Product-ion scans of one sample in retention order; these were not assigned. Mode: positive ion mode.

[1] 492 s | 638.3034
1. 638.2983/100
2. 623.2914/6
3. 622.2909/10
4. 621.2878/37
5. 620.2877/96
6. 547.3068/6
7. 547.2603/10
8. 546.2491/10
9. 538.2795/5
10. 531.2541/5
11. 530.2575/10
12. 518.7209/5
13. 518.2556/9
14. 508.2350/5
15. 503.2349/12
16. 502.2406/6
17. 501.2271/17
18. 475.2504/5
19. 465.2295/7
20. 430.9294/6
21. 392.8913/5
22. 226.9521/6

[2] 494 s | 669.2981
1. 669.2911/100
2. 667.2797/7
3. 596.2647/5
4. 595.2565/5
5. 591.2873/3
6. 577.2353/5
7. 569.2669/4
8. 568.2637/9
9. 567.2621/10
10. 553.2414/4
11. 552.2759/3
12. 551.2681/4
13. 534.2571/3
14. 523.2661/8
15. 512.2350/4
16. 511.2260/4
17. 498.2289/3
18. 497.2653/4
19. 496.2481/3
20. 495.2407/3
21. 481.2254/7
22. 167.0933/3

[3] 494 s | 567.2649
1. 567.2601/100
2. 550.2493/11
3. 549.2453/7
4. 539.2549/10
5. 538.2589/12
6. 528.4894/8
7. 523.2672/16
8. 523.2588/9
9. 496.2813/7
10. 495.2692/11
11. 494.2828/12
12. 479.2084/12
13. 477.2662/8
14. 464.3118/7
15. 451.2527/12
16. 430.9138/11
17. 390.8737/9
18. 362.8731/7
19. 294.9390/11
20. 251.0825/8
21. 230.1640/10
22. 168.9871/7

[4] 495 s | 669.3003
1. 669.2906/100
2. 667.2803/5
3. 666.2897/4
4. 652.2830/4
5. 626.3109/3
6. 596.2620/7
7. 595.2520/5
8. 579.2570/4
9. 578.2479/4
10. 577.2325/3
11. 569.2681/11
12. 568.2656/12
13. 567.2555/4
14. 551.2620/4
15. 534.2530/4
16. 533.2449/3
17. 523.2659/4
18. 521.2094/3
19. 507.1981/3
20. 497.2407/3
21. 482.2281/5
22. 481.2275/4

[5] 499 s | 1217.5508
1. 1217.5544/2
2. 999.0672/2
3. 997.9918/2
4. 966.6339/2
5. 916.6960/2
6. 834.2367/2
7. 757.1738/2
8. 752.4765/2
9. 674.3790/2
10. 666.1620/2
11. 648.2156/1
12. 646.2509/2
13. 612.2731/2
14. 611.2742/11
15. 610.2709/42
16. 609.2709/100
17. 592.2612/4
18. 591.2508/2
19. 559.2410/1
20. 452.7612/2
21. 440.2036/2
22. 389.2560/2

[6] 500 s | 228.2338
1. 228.2314/100
2. 222.9057/5
3. 222.1516/7
4. 218.1530/7
5. 210.2245/7
6. 208.8186/7
7. 204.9680/6
8. 203.1371/10
9. 194.1304/7
10. 181.9484/8
11. 169.1759/7
12. 167.0829/6
13. 158.9667/7
14. 132.9646/7
15. 128.9492/6

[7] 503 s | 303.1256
1. 281.1323/7
2. 273.1142/8
3. 265.1409/9
4. 263.8623/9
5. 259.1183/7
6. 258.1197/7
7. 252.1056/12
8. 251.7355/7
9. 251.1164/100
10. 250.1747/7
11. 250.1100/12
12. 244.1060/6
13. 238.1105/7
14. 236.0933/7
15. 235.0875/6
16. 229.1202/7
17. 223.1106/7
18. 215.1062/8
19. 207.0819/7
20. 201.0987/9
21. 194.0858/7
22. 161.0966/7

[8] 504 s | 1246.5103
1. 647.2740/2
2. 640.2697/2
3. 631.2665/2
4. 626.2590/2
5. 625.2543/14
6. 624.2523/39
7. 624.1257/2
8. 623.4994/2
9. 623.3430/2
10. 623.2469/100
11. 622.9031/2
12. 621.2352/3
13. 609.3126/2
14. 605.2367/2
15. 605.1387/2
16. 579.2582/3
17. 578.2511/2
18. 564.2433/2
19. 545.3403/2
20. 536.2441/6
21. 519.2778/2
22. 449.2112/2

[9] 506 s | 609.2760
1. 609.2679/100
2. 607.2515/56
3. 592.2681/7
4. 591.2577/15
5. 578.2338/6
6. 560.2341/8
7. 559.2279/22
8. 551.2567/6
9. 550.2547/21
10. 549.2410/6
11. 548.2388/18
12. 547.2322/16
13. 532.2408/7
14. 531.2321/22
15. 521.2553/8
16. 515.2405/15
17. 503.2417/11
18. 493.2667/6
19. 487.2044/6
20. 476.2129/10
21. 475.2091/14
22. 459.2078/7

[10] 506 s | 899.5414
1. 899.5335/100
2. 896.4433/8
3. 845.9428/8
4. 834.3759/9
5. 761.2880/8
6. 751.3533/9
7. 737.4776/10
8. 697.3741/7
9. 692.2355/8
10. 671.3203/15
11. 631.3235/11
12. 628.8837/8
13. 577.4589/12
14. 575.8417/9
15. 559.4365/9
16. 553.2755/7
17. 475.2126/7
18. 370.2120/9
19. 345.2609/8
20. 301.1771/10
21. 251.1929/7
22. 153.1217/8

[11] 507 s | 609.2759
1. 609.2704/100
2. 607.2562/59
3. 559.2335/16
4. 550.2552/15
5. 549.2422/8
6. 548.2354/14
7. 547.2346/14
8. 531.2411/11
9. 515.2426/7
10. 503.2446/9
11. 494.2649/8
12. 487.2632/7
13. 486.2087/7
14. 477.2310/9
15. 476.2422/12
16. 476.2091/15
17. 475.2123/12
18. 473.2237/7
19. 458.2459/7
20. 448.2375/7
21. 446.2402/8
22. 433.2434/7

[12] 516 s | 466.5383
1. 466.5324/100
2. 464.3667/7
3. 443.8190/5
4. 375.2452/7
5. 361.1078/5
6. 358.2390/6
7. 357.2341/11
8. 293.2096/7
9. 292.0554/8
10. 277.2180/6
11. 277.1716/5
12. 257.0654/7
13. 225.0739/8
14. 222.1008/8
15. 164.0760/7

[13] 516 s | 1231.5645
1. 1209.9547/3
2. 683.1839/2
3. 646.3065/3
4. 631.2495/3
5. 626.2737/6
6. 625.4535/3
7. 625.2837/9
8. 624.2870/48
9. 623.2837/100
10. 611.4904/3
11. 611.3525/3
12. 611.2713/8
13. 610.7179/3
14. 610.2735/33
15. 609.2697/62
16. 607.2404/2
17. 605.2784/5
18. 592.2622/4
19. 591.2578/7
20. 549.7270/3
21. 549.2527/5
22. 501.1065/3

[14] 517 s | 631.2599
1. 631.2509/100
2. 629.2644/2
3. 628.9128/3
4. 628.4129/2
5. 627.2517/2
6. 614.2415/5
7. 613.2349/4
8. 610.2655/2
9. 609.2625/3
10. 588.2625/4
11. 581.2164/3
12. 555.2283/6
13. 539.2292/2
14. 538.2281/6
15. 537.2241/10
16. 533.2518/2
17. 522.1938/2
18. 493.2050/4
19. 472.2585/2
20. 471.7648/3
21. 471.2523/2
22. 357.2372/2

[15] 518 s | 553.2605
1. 553.2567/100
2. 551.6233/7
3. 551.5178/14
4. 551.4229/7
5. 537.0149/11
6. 506.7272/7
7. 469.9765/7
8. 453.7994/11
9. 419.1850/9
10. 410.2149/11
11. 400.7246/13
12. 392.2042/8
13. 357.2390/6
14. 313.2688/8
15. 285.2485/7
16. 278.0770/11
17. 264.9334/8
18. 238.1337/9
19. 207.0102/11
20. 145.9566/8
21. 100.0866/8

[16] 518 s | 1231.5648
1. 1187.4078/6
2. 822.4649/6
3. 744.2386/6
4. 625.2910/15
5. 624.2918/28
6. 623.2836/100
7. 621.2625/7
8. 612.2674/6
9. 611.2729/14
10. 610.2726/44
11. 609.2690/81
12. 608.2807/6
13. 592.2552/9
14. 591.2592/13
15. 578.2506/5
16. 569.2283/10
17. 555.2380/6
18. 537.2523/6
19. 532.2610/5
20. 473.1965/5
21. 430.9158/6
22. 357.2302/6

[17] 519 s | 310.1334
1. 310.1326/9
2. 308.1024/4
3. 288.1806/5
4. 282.1108/6
5. 274.1140/6
6. 273.1125/48
7. 267.2700/15
8. 264.1022/9
9. 260.1125/4
10. 259.1194/7
11. 252.9337/4
12. 252.1191/21
13. 251.1156/100
14. 250.2880/5
15. 250.1072/11
16. 249.2542/13
17. 235.0997/5
18. 229.1252/4
19. 229.0864/13
20. 214.0951/4
21. 200.0903/4
22. 106.0325/5

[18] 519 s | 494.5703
1. 494.5644/100
2. 470.2182/5
3. 456.1004/5
4. 386.2240/5
5. 358.2426/9
6. 357.2358/28
7. 355.1117/8
8. 322.2008/5
9. 306.1190/5
10. 292.2051/6
11. 288.9165/7
12. 267.2028/6
13. 260.1060/6
14. 257.1676/5
15. 244.0767/6
16. 238.0324/6
17. 222.9322/6
18. 220.9308/5
19. 203.1141/5
20. 166.0911/7
21. 157.0476/6
22. 153.0230/5

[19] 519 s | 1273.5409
1. 1273.5250/4
2. 1093.6729/2
3. 1043.6222/2
4. 1043.0244/2
5. 659.2330/2
6. 642.5980/2
7. 641.6095/2
8. 640.2703/2
9. 639.2721/16
10. 638.2672/40
11. 637.2627/100
12. 592.4802/2
13. 565.2252/2
14. 564.2259/5
15. 563.2267/2
16. 537.2385/3
17. 536.2343/3
18. 519.2382/2
19. 492.2574/2
20. 491.2058/3
21. 358.2504/2
22. 226.9531/2

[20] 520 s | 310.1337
1. 282.1121/2
2. 280.1021/3
3. 273.1109/35
4. 267.2640/4
5. 265.1258/2
6. 264.1058/4
7. 259.1142/8
8. 252.1149/9
9. 251.1169/100
10. 250.1086/6
11. 249.2579/5
12. 243.1062/2
13. 242.1125/4
14. 238.1044/3
15. 236.0879/5
16. 235.0833/2
17. 229.1232/2
18. 224.1089/3
19. 221.1100/2
20. 151.1438/2
21. 147.1228/2
22. 109.1044/3

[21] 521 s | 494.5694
1. 494.5641/100
2. 492.9381/10
3. 488.2739/9
4. 466.7291/10
5. 463.2270/8
6. 452.1647/10
7. 451.8600/9
8. 406.2501/10
9. 393.2971/8
10. 364.3188/9
11. 359.2346/8
12. 357.2362/21
13. 339.2809/8
14. 338.1526/8
15. 283.1785/9
16. 280.2287/7
17. 279.1237/10
18. 250.1591/8
19. 250.1024/10
20. 170.9590/7
21. 141.0240/10
22. 136.0740/9

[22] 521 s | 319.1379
1. 310.1306/14
2. 274.1317/4
3. 273.1126/36
4. 265.1158/2
5. 264.1104/4
6. 260.1229/9
7. 259.1111/4
8. 253.1128/2
9. 252.1118/7
10. 251.1170/100
11. 250.1079/7
12. 244.1073/10
13. 242.1127/4
14. 238.1263/4
15. 237.0990/8
16. 236.0941/4
17. 235.0914/3
18. 231.1160/2
19. 230.1071/4
20. 229.0880/3
21. 223.1022/3
22. 214.0969/3

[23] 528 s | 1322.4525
1. 1255.0315/6
2. 1141.6879/5
3. 841.4835/5
4. 750.1905/5
5. 749.5273/5
6. 679.1751/6
7. 663.2828/6
8. 661.2552/6
9. 641.2922/8
10. 640.2826/53
11. 639.2811/100
12. 638.2734/6
13. 637.2623/19
14. 617.2786/6
15. 613.1120/5
16. 611.2260/6
17. 539.2554/6
18. 538.2489/5
19. 537.2321/5
20. 510.1121/5
21. 505.2374/5
22. 503.2396/5

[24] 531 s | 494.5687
1. 494.5640/100
2. 451.5218/6
3. 451.4541/6
4. 426.2863/8
5. 401.8415/6
6. 367.2462/6
7. 362.9412/6
8. 335.2311/6
9. 288.9295/8
10. 285.3296/7
11. 275.2699/8
12. 242.2820/7
13. 226.9469/5
14. 220.9310/6
15. 215.1152/10
16. 186.0846/7
17. 185.8810/7
18. 183.0292/9
19. 175.1456/7
20. 168.0646/10

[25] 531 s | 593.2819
1. 593.2747/100
2. 591.4300/11
3. 591.3332/7
4. 576.3767/8
5. 552.2319/7
6. 535.2091/7
7. 534.2659/7
8. 533.2521/47
9. 533.0333/8
10. 532.2507/10
11. 507.2307/7
12. 505.2260/16
13. 503.2660/7
14. 493.2413/6
15. 477.3279/8
16. 477.1862/9
17. 461.2300/13
18. 460.2277/12
19. 459.2111/6
20. 385.2159/8
21. 325.2379/6
22. 105.0696/6

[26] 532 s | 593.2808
1. 593.2735/100
2. 591.2572/2
3. 590.0558/2
4. 565.2737/2
5. 564.2325/2
6. 547.2713/1
7. 538.2891/2
8. 535.2646/2
9. 534.2580/8
10. 533.2546/13
11. 506.2210/2
12. 505.2193/5
13. 492.2677/2
14. 478.2348/2
15. 471.3456/1
16. 462.2322/2
17. 461.2381/3
18. 460.2280/4
19. 334.2404/2
20. 226.9442/2
21. 224.1465/2
22. 153.1364/2

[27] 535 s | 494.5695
1. 494.5624/100
2. 492.5542/6
3. 491.4107/5
4. 491.3446/7
5. 483.2078/8
6. 452.2328/8
7. 383.2148/7
8. 369.2095/8
9. 367.1815/5
10. 357.2367/6
11. 356.9036/7
12. 311.2634/6
13. 298.2312/5
14. 294.9304/7
15. 288.9175/13
16. 282.9041/7
17. 242.2831/7
18. 226.9545/7
19. 221.1501/5
20. 172.0774/6

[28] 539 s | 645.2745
1. 645.2685/100
2. 627.2568/6
3. 624.2863/2
4. 623.2763/3
5. 601.2761/4
6. 599.2364/3
7. 583.2276/3
8. 582.2169/6
9. 581.2145/6
10. 573.2512/3
11. 572.2394/3
12. 556.2343/2
13. 555.2316/8
14. 549.2434/3
15. 540.2260/3
16. 539.2330/3
17. 538.2275/17
18. 537.2249/27
19. 533.2548/3
20. 505.2654/3
21. 461.2202/3
22. 440.2418/2

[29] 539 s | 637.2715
1. 637.2661/100
2. 635.2822/6
3. 623.2766/7
4. 577.2450/6
5. 564.2305/12
6. 551.2601/18
7. 550.2576/37
8. 549.2658/8
9. 549.2230/5
10. 538.2521/6
11. 537.2422/7
12. 536.2416/12
13. 535.2264/5
14. 521.2509/6
15. 501.2206/8
16. 494.2636/5
17. 493.2540/7
18. 492.2395/7
19. 492.2060/7
20. 491.2473/15
21. 466.2390/6
22. 421.2386/5

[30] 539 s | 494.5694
1. 494.5634/100
2. 492.5380/4
3. 487.2455/6
4. 480.2283/7
5. 477.3322/5
6. 428.7005/5
7. 420.8288/6
8. 403.1872/5
9. 384.1620/6
10. 369.1978/5
11. 353.2131/5
12. 350.1301/6
13. 295.1251/8
14. 275.2699/6
15. 255.0878/6
16. 236.8795/7
17. 225.1220/5
18. 195.1049/5
19. 158.9617/5

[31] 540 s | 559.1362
1. 559.1282/100
2. 557.4125/5
3. 425.1516/6
4. 419.2381/7
5. 301.2121/11
6. 301.1669/6
7. 293.2511/6
8. 292.2633/5
9. 292.1512/7
10. 288.9249/5
11. 262.3002/6
12. 246.1898/7
13. 220.9370/7

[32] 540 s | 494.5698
1. 494.5641/100
2. 492.4128/5
3. 489.6827/6
4. 430.6646/8
5. 403.3113/6
6. 387.2149/7
7. 382.8019/5
8. 380.3253/8
9. 372.7171/6
10. 360.9156/7
11. 340.2057/8
12. 300.0178/6
13. 294.1003/6
14. 285.0877/7
15. 277.1423/6
16. 273.1081/6
17. 261.1957/6
18. 242.2867/7
19. 226.9415/6
20. 219.1685/6
21. 210.9553/5
22. 171.1023/6

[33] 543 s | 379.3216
1. 379.3164/100
2. 377.2714/8
3. 349.8510/4
4. 347.2276/5
5. 339.3251/8
6. 336.0804/5
7. 331.2106/9
8. 321.3356/4
9. 314.2024/5
10. 313.2071/17
11. 311.0317/4
12. 296.2135/6
13. 295.1887/6
14. 268.2975/4
15. 266.1079/4
16. 262.8872/4
17. 243.9340/4
18. 169.0207/5
19. 158.9612/5
20. 145.9409/5
21. 123.1199/6
22. 115.0692/5

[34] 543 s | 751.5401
1. 751.5309/100
2. 749.5074/13
3. 711.3731/9
4. 662.1809/11
5. 590.4674/8
6. 586.2045/8
7. 579.4343/9
8. 539.3430/9
9. 523.3273/13
10. 497.3000/16
11. 496.2929/22
12. 495.2899/19
13. 488.2875/11
14. 467.5312/9
15. 358.1982/9
16. 344.0564/8
17. 313.2541/8
18. 306.0916/9
19. 226.9582/9
20. 202.0804/9
21. 186.1254/10
22. 158.9567/9

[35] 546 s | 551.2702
1. 551.2637/100
2. 549.7602/12
3. 549.4927/12
4. 549.2889/11
5. 518.8317/8
6. 518.3257/9
7. 514.3142/7
8. 507.2713/14
9. 499.8781/9
10. 477.2364/8
11. 463.2024/10
12. 442.8346/9
13. 419.2350/9
14. 386.4708/10
15. 349.8879/9
16. 333.1134/7
17. 330.2607/8
18. 302.1483/9
19. 240.2024/8
20. 226.9533/12
21. 218.1941/8
22. 210.1493/8

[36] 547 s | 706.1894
1. 706.1840/100
2. 688.1722/11
3. 661.9448/8
4. 659.4124/8
5. 635.1530/8
6. 632.1622/11
7. 628.9483/8
8. 618.1467/8
9. 614.1307/14
10. 599.1350/8
11. 574.1758/8
12. 536.1671/9
13. 532.2064/9
14. 523.4725/8
15. 498.9041/11
16. 466.5355/14
17. 381.7509/8
18. 364.7862/8
19. 313.2840/8
20. 226.9518/24
21. 158.9633/13
22. 135.1098/10

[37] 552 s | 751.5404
1. 751.5327/100
2. 749.5331/13
3. 749.4108/3
4. 749.1619/3
5. 710.3934/3
6. 524.3335/3
7. 523.3196/2
8. 498.3107/4
9. 497.3094/14
10. 496.2945/7
11. 495.3586/3
12. 495.2931/21
13. 473.3401/3
14. 473.3028/4
15. 469.2768/5
16. 364.2772/2
17. 313.2706/4
18. 311.2545/4
19. 268.1703/3
20. 149.1335/3
21. 142.0589/2
22. 128.0468/2

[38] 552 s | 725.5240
1. 725.5190/100
2. 723.4963/5
3. 669.3088/6
4. 607.2856/6
5. 549.4868/11
6. 498.3198/6
7. 497.3097/15
8. 495.2771/5
9. 478.2765/5
10. 469.2759/10
11. 401.2154/6
12. 390.8461/5
13. 314.2808/5
14. 313.2685/9
15. 311.2516/10
16. 285.2517/5
17. 261.1120/6
18. 245.0949/5
19. 226.9487/7
20. 211.2328/5
21. 145.0517/6
22. 101.0209/5

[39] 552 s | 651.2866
1. 649.7631/16
2. 649.4495/14
3. 648.4564/15
4. 647.4286/28
5. 605.1930/14
6. 592.2630/15
7. 590.2352/14
8. 573.4467/15
9. 563.2300/21
10. 561.2535/28
11. 552.2543/25
12. 551.2607/46
13. 550.2557/100
14. 525.2776/16
15. 506.2620/15
16. 502.2333/14
17. 501.2181/15
18. 491.2369/45
19. 455.7696/18
20. 430.9102/14
21. 353.3853/15
22. 205.1106/17

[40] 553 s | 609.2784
1. 609.2722/100
2. 607.2911/47
3. 606.2786/1
4. 552.2648/1
5. 551.2571/6
6. 550.2562/13
7. 537.2489/1
8. 536.2684/1
9. 535.2680/3
10. 534.2569/2
11. 533.2507/4
12. 519.2314/1
13. 489.2644/1
14. 479.2348/1
15. 478.2343/2
16. 477.2281/4
17. 464.2153/1
18. 463.2101/2
19. 461.2276/1
20. 452.2249/1
21. 450.2372/2
22. 435.2197/2

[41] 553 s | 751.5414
1. 751.5328/100
2. 749.5269/4
3. 748.6225/1
4. 712.3943/1
5. 709.3732/2
6. 524.3315/2
7. 498.3111/4
8. 497.3083/10
9. 496.2956/3
10. 495.2899/13
11. 482.3024/1
12. 471.3027/2
13. 467.5424/2
14. 316.2235/1
15. 312.2578/2
16. 249.9861/1
17. 243.0798/3
18. 226.9515/3
19. 145.0517/2
20. 141.1305/2
21. 101.0248/2
22. 93.0698/2

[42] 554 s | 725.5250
1. 725.5153/100
2. 721.4882/7
3. 713.5691/5
4. 711.5373/6
5. 707.6585/5
6. 680.3058/5
7. 549.4838/7
8. 543.4320/5
9. 499.3116/6
10. 498.3101/15
11. 497.3087/19
12. 484.2626/4
13. 470.2805/7
14. 469.2858/13
15. 441.2070/5
16. 404.1229/5
17. 311.2546/6
18. 253.1239/6
19. 239.2515/6
20. 239.2225/5
21. 237.2227/5
22. 211.2328/5

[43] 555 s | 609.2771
1. 609.2700/100
2. 607.2892/31
3. 559.2412/2
4. 552.2518/3
5. 551.2571/7
6. 550.2547/17
7. 536.2466/2
8. 535.2693/4
9. 535.2325/3
10. 534.2556/2
11. 533.2532/3
12. 531.2362/2
13. 503.2390/2
14. 478.2272/2
15. 477.2251/5
16. 463.2127/4
17. 462.2369/2
18. 462.2035/2
19. 460.2226/2
20. 449.2296/2
21. 435.2130/2
22. 226.9519/2

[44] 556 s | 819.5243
1. 819.5133/18
2. 817.5051/42
3. 815.6137/12
4. 815.5398/10
5. 785.4290/11
6. 780.7691/9
7. 774.4973/14
8. 773.5079/14
9. 753.5428/18
10. 752.5336/44
11. 751.5311/100
12. 713.9095/9
13. 631.4769/10
14. 592.4888/12
15. 580.4456/9
16. 497.3451/9
17. 495.2863/10
18. 494.5630/12
19. 353.2660/15
20. 279.2261/14
21. 226.9515/13
22. 162.8395/10

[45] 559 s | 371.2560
1. 371.2527/100
2. 369.3197/4
3. 368.3112/5
4. 353.3212/2
5. 352.3212/4
6. 343.2616/4
7. 329.2739/2
8. 329.1367/2
9. 328.2653/4
10. 327.2620/34
11. 303.1836/2
12. 301.1838/2
13. 255.1322/3
14. 250.9088/2
15. 250.2504/2
16. 248.0418/2
17. 224.1047/2
18. 205.0192/2
19. 199.1456/2
20. 170.1298/2
21. 132.0984/2
22. 126.9454/2

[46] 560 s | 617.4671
1. 617.4581/100
2. 615.4642/7
3. 615.4109/12
4. 615.0544/6
5. 614.8718/7
6. 600.5743/7
7. 583.5517/7
8. 559.2272/6
9. 551.1423/7
10. 533.3194/6
11. 489.3607/6
12. 477.2319/6
13. 403.1669/6
14. 350.1746/7
15. 304.9814/6
16. 295.1181/6
17. 252.0925/6
18. 231.0676/7
19. 169.1551/7
20. 165.0489/5
21. 148.1264/7
22. 103.9545/6

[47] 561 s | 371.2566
1. 371.2531/100
2. 369.3164/8
3. 368.3136/4
4. 353.3248/1
5. 352.3193/2
6. 328.2655/7
7. 327.2637/27
8. 317.8999/1
9. 308.6912/1

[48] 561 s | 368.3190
1. 368.3138/100
2. 355.7689/4
3. 350.2976/5
4. 345.2831/4
5. 328.7470/4
6. 328.2688/4
7. 327.2619/97
8. 327.2043/4
9. 312.2466/4
10. 308.2857/4
11. 291.7634/4
12. 276.1887/4
13. 258.2734/4
14. 225.2266/4
15. 212.1421/5
16. 194.1332/5
17. 182.1418/4
18. 125.0176/5
19. 110.0919/4
20. 97.1027/4
21. 96.0874/5
22. 95.0833/4

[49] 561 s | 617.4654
1. 617.4597/100
2. 615.4363/10
3. 614.3936/5
4. 597.5398/6
5. 594.2603/6
6. 579.2761/5
7. 573.3608/6
8. 525.2366/6
9. 483.3759/6
10. 471.2552/6
11. 462.2425/9
12. 422.7255/5
13. 390.6808/5
14. 346.1417/6
15. 343.2483/6
16. 337.2165/7
17. 333.0664/7
18. 327.2583/6
19. 287.1244/5
20. 224.2002/5
21. 123.1155/5
22. 108.0486/7

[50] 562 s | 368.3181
1. 368.3132/100
2. 363.2522/8
3. 350.2940/6
4. 349.3410/6
5. 335.0234/8
6. 327.2643/66
7. 325.3133/8
8. 317.8608/6
9. 310.2914/6
10. 308.2922/5
11. 301.0389/5
12. 298.2139/6
13. 291.2706/5
14. 287.1884/6
15. 282.2943/6
16. 278.8013/8
17. 207.0649/6
18. 203.0349/7
19. 197.1565/8
20. 193.1693/6
21. 131.0027/7
22. 109.0995/7

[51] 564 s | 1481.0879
1. 1476.7621/4
2. 952.5974/5
3. 927.5472/5
4. 755.7524/4
5. 753.5384/15
6. 752.5360/44
7. 751.6216/7
8. 751.5302/100
9. 748.4872/4
10. 675.5545/5
11. 606.5507/5
12. 373.1825/5
13. 306.1824/5

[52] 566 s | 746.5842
1. 569.5029/7
2. 563.4536/8
3. 550.4924/10
4. 549.4885/14
5. 523.3098/9
6. 521.2126/7
7. 497.3091/25
8. 495.2910/100
9. 494.5817/8
10. 457.3266/9
11. 421.2541/7
12. 413.9088/7
13. 355.2252/6
14. 313.2713/24
15. 312.2598/13
16. 311.2599/13
17. 272.2702/8
18. 259.1285/6
19. 243.0833/6
20. 237.2414/7
21. 135.1209/9
22. 123.1223/7

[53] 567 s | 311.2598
1. 311.2562/100
2. 309.1278/37
3. 292.1070/13
4. 291.3014/13
5. 289.1347/14
6. 258.1361/13
7. 257.2383/16
8. 251.2151/18
9. 251.1173/18
10. 250.8934/16
11. 239.2504/17
12. 237.2228/14
13. 237.1186/15
14. 235.1343/16
15. 222.0894/16
16. 220.2217/16
17. 181.0958/16
18. 135.1215/14
19. 123.1178/17
20. 109.1001/14
21. 106.9467/14
22. 102.0940/13

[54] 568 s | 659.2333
1. 659.2257/100
2. 655.2974/6
3. 641.2147/5
4. 601.2080/5
5. 599.2061/6
6. 583.1995/5
7. 581.1860/5
8. 574.2195/6
9. 572.2122/11
10. 565.2354/5
11. 557.2057/7
12. 556.2165/4
13. 555.2108/5
14. 526.1862/7
15. 519.2382/6
16. 501.1988/5
17. 500.1940/5
18. 499.1827/6
19. 486.1725/6
20. 485.1747/6
21. 456.2007/4
22. 444.1895/4

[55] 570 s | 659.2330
1. 659.2234/100
2. 642.2142/8
3. 641.2010/9
4. 602.2095/8
5. 600.2086/11
6. 599.2020/11
7. 582.2153/8
8. 574.2100/12
9. 572.2166/24
10. 571.2029/9
11. 558.1852/8
12. 555.2123/8
13. 545.2106/8
14. 537.1993/19
15. 523.1749/10
16. 519.2377/17
17. 500.1898/8
18. 499.1902/18
19. 491.2313/17
20. 486.1818/9
21. 485.1780/8
22. 253.1335/8

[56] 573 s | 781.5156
1. 781.5066/100
2. 779.5507/30
3. 779.5140/11
4. 778.5491/25
5. 777.5524/19
6. 763.4863/10
7. 735.0934/12
8. 734.6348/9
9. 665.4181/12
10. 647.8381/13
11. 623.3801/10
12. 568.3095/11
13. 567.3235/26
14. 535.4435/10
15. 496.2937/14
16. 495.2906/29
17. 444.8673/9
18. 325.2440/9
19. 315.1181/11
20. 250.1378/9
21. 235.2074/13
22. 159.0650/9

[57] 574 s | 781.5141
1. 781.5067/100
2. 780.0114/5
3. 779.5635/11
4. 779.5212/10
5. 779.2198/5
6. 778.5497/23
7. 778.4379/7
8. 777.5519/15
9. 707.4530/5
10. 665.4222/6
11. 623.3776/7
12. 592.3126/5
13. 581.4302/5
14. 567.3072/10
15. 499.2472/5
16. 495.2947/16
17. 487.3798/6
18. 401.1963/5
19. 317.1097/5
20. 315.1075/5
21. 303.1810/5
22. 226.9498/13

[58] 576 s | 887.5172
1. 802.7907/13
2. 753.5444/19
3. 752.5272/53
4. 751.5386/100
5. 750.4874/8
6. 749.4791/9
7. 675.7050/8
8. 559.4169/12
9. 546.2250/8
10. 497.2996/10
11. 494.5667/10
12. 490.2473/9
13. 465.0161/12
14. 421.2298/10
15. 374.9840/8
16. 360.8934/13
17. 327.2661/9
18. 313.2594/11
19. 288.0058/8
20. 236.1911/11
21. 218.9243/10
22. 163.1218/10

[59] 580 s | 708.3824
1. 708.3783/17
2. 705.4789/15
3. 704.5254/15
4. 692.3487/11
5. 691.3653/39
6. 690.3629/100
7. 672.9299/10
8. 618.3543/14
9. 617.3278/22
10. 616.3349/16
11. 602.3343/11
12. 601.3306/26
13. 600.3308/54
14. 513.2322/11
15. 501.2340/21
16. 487.2117/14
17. 466.5369/11
18. 447.2488/14
19. 446.2491/12
20. 433.2383/12
21. 387.2979/12
22. 235.1433/10

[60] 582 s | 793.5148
1. 793.5072/100
2. 791.5388/12
3. 750.4018/8
4. 746.7562/9
5. 725.5156/10
6. 635.3945/8
7. 601.4863/9
8. 560.9048/8
9. 549.4418/8
10. 539.2737/12
11. 524.8248/9
12. 509.3047/8
13. 497.3090/8
14. 496.3041/8
15. 495.2907/13
16. 424.3559/7
17. 325.2812/8
18. 321.2028/15
19. 313.2755/19
20. 238.2263/7
21. 226.9499/19
22. 128.1302/8

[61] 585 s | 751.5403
1. 751.5331/100
2. 749.5061/2
3. 747.5137/1
4. 723.4575/1
5. 711.3632/1
6. 710.3834/1
7. 709.3744/1
8. 688.4650/1
9. 581.4606/1
10. 577.5074/1
11. 498.3108/2
12. 497.3075/4
13. 496.2962/3
14. 495.2895/4
15. 473.3140/1
16. 469.2828/1
17. 430.9089/1
18. 313.2736/2
19. 311.2536/1
20. 226.9501/1
21. 198.9688/1
22. 157.0977/1

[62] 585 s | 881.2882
1. 813.5005/5
2. 807.0187/5
3. 751.5422/8
4. 746.8048/5
5. 599.2505/5
6. 476.1073/6
7. 475.0998/17
8. 474.1065/19
9. 473.1016/59
10. 472.1042/21
11. 471.1043/100
12. 466.5359/6
13. 438.8690/5
14. 286.0212/5
15. 250.9847/6
16. 226.9506/6
17. 218.0678/5
18. 173.1191/5
19. 172.1146/23
20. 160.9705/5
21. 128.1436/5
22. 116.0543/5

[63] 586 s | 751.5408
1. 751.5332/100
2. 749.5064/3
3. 709.3828/2
4. 690.5035/1
5. 577.4431/1
6. 499.3014/2
7. 498.3088/2
8. 497.3050/9
9. 496.2921/4
10. 495.2938/6
11. 482.2546/1
12. 473.3074/1
13. 459.3204/1
14. 311.2845/1
15. 311.2565/3
16. 308.7263/1
17. 248.9897/1
18. 239.2391/1
19. 198.9773/1
20. 163.0581/1
21. 159.0637/1
22. 114.0552/1

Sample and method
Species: Cyanobacteria
Acquired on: maXis
Preparation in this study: Cyanobacterial extracts fractionated in 96-well plates, analyzed by LC-ESI-qToF MS/MS on a maXis instrument.
Method: LC-ESI-qToF MS/MS, maXis
Title: Cyanobacteria
